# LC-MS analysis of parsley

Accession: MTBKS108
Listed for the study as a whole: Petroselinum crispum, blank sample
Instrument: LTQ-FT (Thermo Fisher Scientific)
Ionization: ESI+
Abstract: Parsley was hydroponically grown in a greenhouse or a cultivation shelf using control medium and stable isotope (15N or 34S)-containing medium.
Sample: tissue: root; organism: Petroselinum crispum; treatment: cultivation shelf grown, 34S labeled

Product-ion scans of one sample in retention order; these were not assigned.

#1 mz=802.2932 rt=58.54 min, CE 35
> 785.3418 7
> 784.3536 100
> 727.3116 4
> 709.3348 6
> 673.3334 13
> 656.3969 4
> 655.3691 94
> 580.3110 10
> 508.2809 3
> 379.2310 4

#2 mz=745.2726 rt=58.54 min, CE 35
> 728.4095 11
> 727.3254 60
> 616.2563 22
> 599.3132 12
> 598.3218 100
> 580.3683 12
> 570.4044 7
> 400.2285 19
> 383.0494 12
> 277.2394 9

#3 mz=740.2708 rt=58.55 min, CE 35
> 724.2885 100
> 706.3231 1
> 667.2859 4
> 649.4037 2
> 613.4844 8
> 612.8209 2
> 595.2070 22
> 577.3884 2
> 492.3654 1
> 433.2732 3

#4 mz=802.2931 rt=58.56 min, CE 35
> 784.3205 100
> 727.4241 3
> 709.4536 6
> 673.3943 11
> 672.5569 3
> 655.4605 66
> 654.8586 23
> 580.3151 9
> 552.3854 2
> 379.1760 3

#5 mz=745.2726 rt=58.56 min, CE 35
> 727.3743 64
> 726.3472 38
> 616.3289 21
> 598.3633 100
> 597.5001 15
> 580.3726 12
> 570.3351 10
> 400.3079 17
> 383.1516 9
> 277.1249 11

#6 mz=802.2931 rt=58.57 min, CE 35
> 785.3803 15
> 784.3599 100
> 727.3624 5
> 709.3354 7
> 673.3663 13
> 656.4169 9
> 655.3591 94
> 580.3272 9
> 508.3093 4
> 379.1763 5

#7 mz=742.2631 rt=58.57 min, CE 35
> 724.3107 100
> 667.4077 3
> 649.5073 2
> 613.4388 7
> 612.5029 1
> 595.3422 16
> 594.6882 3
> 577.2255 1
> 572.2964 1
> 433.3125 2

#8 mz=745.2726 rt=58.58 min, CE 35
> 728.3492 19
> 727.3693 65
> 616.2438 21
> 599.3784 25
> 598.2968 100
> 580.3688 10
> 570.3672 8
> 400.2327 20
> 383.0718 11
> 277.2902 8

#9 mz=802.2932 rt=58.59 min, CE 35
> 784.4084 100
> 783.4875 13
> 727.3846 4
> 709.4459 7
> 673.4883 15
> 672.3671 4
> 655.3724 87
> 654.7015 16
> 580.3095 11
> 379.2849 4

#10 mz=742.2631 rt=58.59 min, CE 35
> 724.2847 100
> 667.4003 2
> 649.4725 2
> 613.2795 6
> 595.3090 17
> 594.5870 2
> 577.3684 1
> 492.2913 1
> 433.2490 1

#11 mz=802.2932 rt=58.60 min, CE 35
> 785.3594 9
> 784.3940 100
> 727.2616 5
> 709.4020 7
> 673.3835 16
> 656.4660 5
> 655.3902 94
> 580.3275 10
> 508.3356 4
> 379.1521 5

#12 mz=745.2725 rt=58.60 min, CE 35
> 727.3697 78
> 726.3168 93
> 616.2403 20
> 598.3678 100
> 597.5536 28
> 580.3028 15
> 570.4777 8
> 400.3224 15
> 383.2477 10
> 277.2706 9

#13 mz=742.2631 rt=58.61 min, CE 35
> 725.3297 16
> 724.3120 100
> 667.4268 2
> 649.3967 2
> 614.4128 2
> 613.3050 7
> 596.3580 4
> 595.3292 18
> 577.3978 2
> 433.2806 1

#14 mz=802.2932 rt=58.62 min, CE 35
> 784.4263 100
> 783.5517 17
> 727.4229 6
> 709.4376 8
> 673.3922 18
> 672.3580 5
> 655.4180 97
> 654.6105 16
> 580.3122 12
> 379.1607 6

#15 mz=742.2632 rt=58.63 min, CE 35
> 724.3270 100
> 667.4925 2
> 649.5110 2
> 613.4228 6
> 595.3544 18
> 577.3463 1

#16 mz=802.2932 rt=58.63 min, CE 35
> 785.4641 6
> 784.3676 100
> 727.2757 4
> 709.3621 7
> 673.3505 16
> 656.3164 5
> 655.3779 89
> 580.3050 10
> 508.3373 4
> 379.1796 5

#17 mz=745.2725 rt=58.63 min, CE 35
> 727.3433 76
> 726.3266 100
> 616.3476 15
> 615.4912 10
> 598.3906 73
> 597.4984 22
> 580.3828 8
> 570.4265 7
> 400.2570 11
> 383.0225 11

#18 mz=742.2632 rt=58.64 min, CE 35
> 725.3028 20
> 724.3448 100
> 667.4077 3
> 649.3491 2
> 614.3140 2
> 613.3094 9
> 596.3755 4
> 595.2856 17
> 578.3134 1
> 577.3292 1

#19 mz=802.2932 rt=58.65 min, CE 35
> 784.4129 100
> 783.6794 17
> 727.2640 5
> 709.4995 9
> 673.4990 20
> 672.4326 5
> 655.4253 95
> 654.5609 14
> 580.3538 12
> 508.3353 5

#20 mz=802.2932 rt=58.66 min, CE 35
> 785.4432 14
> 784.3557 100
> 727.2631 5
> 709.3239 7
> 673.3376 21
> 656.4092 9
> 655.3759 93
> 580.3167 11
> 508.3141 5
> 379.1121 6

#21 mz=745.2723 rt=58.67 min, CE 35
> 727.3469 68
> 726.3076 100
> 616.2547 11
> 615.2698 7
> 598.3738 65
> 597.5160 26
> 580.3138 6
> 570.3114 6
> 400.1867 12
> 277.2166 6

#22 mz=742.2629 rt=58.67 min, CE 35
> 725.3272 21
> 724.3309 100
> 667.3986 3
> 649.3361 2
> 614.3977 2
> 613.3119 10
> 596.4234 5
> 595.3091 17
> 577.3839 2
> 492.3582 1

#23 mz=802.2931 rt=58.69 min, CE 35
> 784.4633 90
> 783.8565 37
> 727.3558 6
> 709.3223 9
> 673.4693 21
> 672.4263 7
> 655.3963 100
> 654.6057 18
> 580.3411 13
> 379.1263 6

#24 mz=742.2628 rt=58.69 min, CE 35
> 724.3056 100
> 667.3937 3
> 649.4324 3
> 613.3814 9
> 595.2855 17
> 577.2275 2
> 510.0829 1
> 492.1661 2
> 437.2199 1

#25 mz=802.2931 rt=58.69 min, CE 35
> 785.4566 15
> 784.3890 100
> 727.3107 5
> 709.3528 6
> 674.4132 5
> 673.3323 23
> 656.3959 12
> 655.3751 95
> 580.3326 11
> 379.2472 5

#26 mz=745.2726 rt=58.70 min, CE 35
> 727.3542 69
> 726.2928 100
> 616.3710 10
> 615.4448 7
> 598.3361 65
> 597.3154 20
> 580.4156 8
> 570.4500 5
> 400.3359 9
> 383.1340 5

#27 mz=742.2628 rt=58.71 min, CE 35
> 725.3638 40
> 724.3304 100
> 668.4219 2
> 667.3942 6
> 649.3239 2
> 614.4002 7
> 613.2859 20
> 596.3257 11
> 595.2800 22
> 577.3300 3

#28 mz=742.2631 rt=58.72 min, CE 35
> 724.3130 100
> 706.3358 1
> 667.4346 5
> 649.4003 3
> 613.3303 13
> 612.3732 1
> 595.3257 20
> 577.3855 3
> 568.3528 1
> 433.3570 1

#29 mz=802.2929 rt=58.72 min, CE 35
> 784.4136 100
> 783.5695 18
> 727.3652 7
> 709.5476 6
> 673.4456 30
> 672.3149 10
> 655.3909 94
> 654.6268 16
> 598.2850 5
> 580.3802 12

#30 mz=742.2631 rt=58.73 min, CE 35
> 725.3362 30
> 724.2988 100
> 667.3574 8
> 649.3133 3
> 614.2656 7
> 613.2797 23
> 596.2834 8
> 595.2436 23
> 578.3821 2
> 577.3782 4

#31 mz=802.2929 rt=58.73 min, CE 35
> 785.3812 36
> 784.3646 100
> 727.3530 7
> 674.4506 8
> 673.3094 29
> 656.4471 25
> 655.3715 90
> 580.3019 11
> 508.2395 5
> 379.1591 7

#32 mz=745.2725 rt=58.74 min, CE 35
> 727.3358 90
> 726.3148 100
> 616.3904 12
> 615.2181 11
> 598.3739 78
> 597.4956 25
> 580.3819 8
> 400.1673 11
> 383.1746 6
> 277.1903 6

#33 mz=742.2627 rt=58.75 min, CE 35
> 724.2986 100
> 667.4787 8
> 649.2707 2
> 613.3857 22
> 612.4021 2
> 595.2418 26
> 577.2687 5
> 568.2815 2
> 439.2669 2
> 433.2082 2

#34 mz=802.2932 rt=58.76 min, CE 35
> 784.4160 95
> 783.6444 15
> 727.3989 5
> 709.1971 9
> 673.4553 28
> 672.3820 9
> 655.2677 100
> 598.2895 4
> 580.3997 13
> 379.2333 5

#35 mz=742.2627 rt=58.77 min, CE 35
> 725.2994 35
> 724.3571 100
> 668.3452 4
> 667.3398 11
> 614.3702 11
> 613.2962 38
> 596.3892 11
> 595.3141 29
> 577.3386 6
> 568.2842 4

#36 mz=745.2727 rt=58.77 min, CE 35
> 727.3483 100
> 726.3435 98
> 616.4147 20
> 615.3945 19
> 598.3444 77
> 597.5307 30
> 580.3472 12
> 400.3206 13
> 382.9713 7
> 277.1346 6

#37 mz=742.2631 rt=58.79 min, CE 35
> 724.2612 100
> 667.3602 12
> 649.4659 3
> 613.4462 26
> 612.8365 10
> 595.2525 28
> 577.3646 6
> 568.3893 3
> 520.1926 3
> 433.2922 3

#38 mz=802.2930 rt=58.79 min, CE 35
> 784.4265 100
> 783.5989 19
> 727.3926 7
> 709.3312 6
> 673.4651 30
> 672.3120 14
> 655.4196 89
> 654.5922 13
> 580.4478 14
> 379.2016 6

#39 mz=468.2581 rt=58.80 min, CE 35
> 450.3095 100
> 432.4694 2
> 367.2126 8
> 328.2153 2
> 318.1815 29
> 300.2965 9
> 290.1765 19
> 272.3188 2
> 262.3072 2
> 217.1160 3

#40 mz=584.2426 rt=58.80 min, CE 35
> 566.3432 27
> 565.4531 5
> 509.3976 14
> 455.2651 21
> 454.4411 10
> 437.2258 100
> 352.2719 4
> 301.2435 3
> 275.2626 5
> 274.1451 9

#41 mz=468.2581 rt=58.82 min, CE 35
> 450.3271 100
> 432.3186 1
> 367.2910 10
> 328.1743 2
> 318.1816 28
> 300.2038 7
> 290.2073 19
> 272.2165 1
> 262.1135 2
> 217.1383 3

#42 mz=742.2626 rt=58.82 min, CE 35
> 724.2556 100
> 667.3457 18
> 649.3821 6
> 613.4503 38
> 612.8447 16
> 595.2361 39
> 577.4230 9
> 439.3032 4
> 437.2283 3
> 433.2875 5

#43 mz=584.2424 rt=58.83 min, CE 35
> 566.3555 19
> 565.6759 3
> 509.3166 12
> 455.2544 16
> 454.4650 9
> 437.2422 100
> 352.2025 6
> 301.1792 2
> 275.2567 5
> 274.1302 5

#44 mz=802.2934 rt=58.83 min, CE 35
> 784.4206 100
> 783.4607 14
> 709.3781 6
> 673.3862 37
> 672.4734 15
> 655.3878 91
> 654.6137 18
> 598.3222 8
> 580.3023 15
> 379.1884 5

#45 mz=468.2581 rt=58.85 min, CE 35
> 450.3111 100
> 432.5073 1
> 367.2380 10
> 318.2090 27
> 300.2808 8
> 290.1997 19
> 272.3262 2
> 262.2259 2
> 217.2234 3
> 161.0048 1

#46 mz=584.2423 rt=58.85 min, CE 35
> 566.3801 17
> 565.7731 5
> 509.3008 12
> 455.3011 21
> 454.3776 5
> 437.2262 100
> 352.2400 5
> 308.1019 2
> 275.2239 2
> 274.1775 6

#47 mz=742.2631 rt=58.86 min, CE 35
> 724.3535 100
> 723.5706 10
> 667.3220 24
> 649.2342 7
> 613.3882 60
> 595.2510 49
> 577.3528 13
> 572.3957 5
> 520.2797 6
> 433.2208 7

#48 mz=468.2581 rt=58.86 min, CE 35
> 451.3948 66
> 450.3337 100
> 368.1215 7
> 367.2017 18
> 319.2376 18
> 318.2015 36
> 300.2010 21
> 291.3530 10
> 290.2664 30
> 217.0826 9

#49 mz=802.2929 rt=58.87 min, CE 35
> 784.3821 100
> 783.4962 19
> 727.4922 6
> 709.2884 8
> 673.4289 39
> 672.4016 13
> 655.3022 93
> 598.3973 6
> 580.3807 17
> 379.1499 7

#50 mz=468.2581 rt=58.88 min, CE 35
> 450.3229 100
> 432.3152 1
> 367.2717 9
> 328.1017 2
> 318.2258 28
> 300.2195 8
> 290.2587 18
> 262.2403 2
> 217.2290 3
> 161.0720 1

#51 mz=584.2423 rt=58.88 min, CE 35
> 566.3392 14
> 509.3582 10
> 455.0555 19
> 437.2356 100
> 352.2236 4
> 308.1697 3
> 301.1732 2
> 275.1393 3
> 274.0716 7
> 181.0317 2

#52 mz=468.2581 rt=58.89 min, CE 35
> 451.3378 49
> 450.3329 100
> 368.2397 4
> 367.1740 15
> 319.2982 11
> 318.2005 34
> 300.2863 16
> 291.3254 7
> 290.1927 27
> 217.1261 7

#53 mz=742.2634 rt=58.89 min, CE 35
> 724.4077 100
> 723.7353 30
> 667.3661 24
> 649.3382 11
> 613.3852 73
> 612.5771 11
> 595.3111 56
> 577.2964 15
> 520.2001 10
> 433.3500 10

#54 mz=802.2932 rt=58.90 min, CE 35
> 784.4360 99
> 783.5218 19
> 727.3653 8
> 709.3574 8
> 673.3620 40
> 672.5742 18
> 655.3893 100
> 654.5819 19
> 598.3796 8
> 580.5562 9

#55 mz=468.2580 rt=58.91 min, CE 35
> 450.3029 100
> 432.4248 1
> 367.1890 9
> 328.2076 2
> 318.2236 27
> 300.2299 9
> 290.2634 16
> 262.2346 2
> 217.1918 3
> 189.1773 1

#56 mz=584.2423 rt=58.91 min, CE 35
> 566.3553 14
> 565.7546 3
> 509.3294 10
> 455.2996 17
> 454.3868 4
> 437.2366 100
> 352.2087 4
> 326.1915 3
> 308.1285 4
> 274.1410 5

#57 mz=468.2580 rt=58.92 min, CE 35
> 451.3437 30
> 450.3179 100
> 368.2802 4
> 367.1970 18
> 319.2151 8
> 318.2102 37
> 300.2737 18
> 291.2991 6
> 290.2250 29
> 217.1463 7

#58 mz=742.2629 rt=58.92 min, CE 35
> 724.3718 100
> 723.6857 23
> 667.4218 37
> 649.3583 14
> 613.3483 76
> 595.2496 77
> 577.3232 20
> 559.2620 9
> 520.3145 14
> 433.3812 12

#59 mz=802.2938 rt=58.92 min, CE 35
> 784.4269 96
> 783.4207 12
> 727.3469 8
> 709.3607 6
> 673.4017 44
> 672.6446 21
> 671.6335 5
> 655.3312 100
> 598.3075 9
> 580.4313 12

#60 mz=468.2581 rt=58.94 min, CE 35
> 450.2950 100
> 432.3393 1
> 367.2104 10
> 328.2058 2
> 318.2213 28
> 300.2663 9
> 290.1866 19
> 272.3120 2
> 262.3185 2
> 217.1358 3
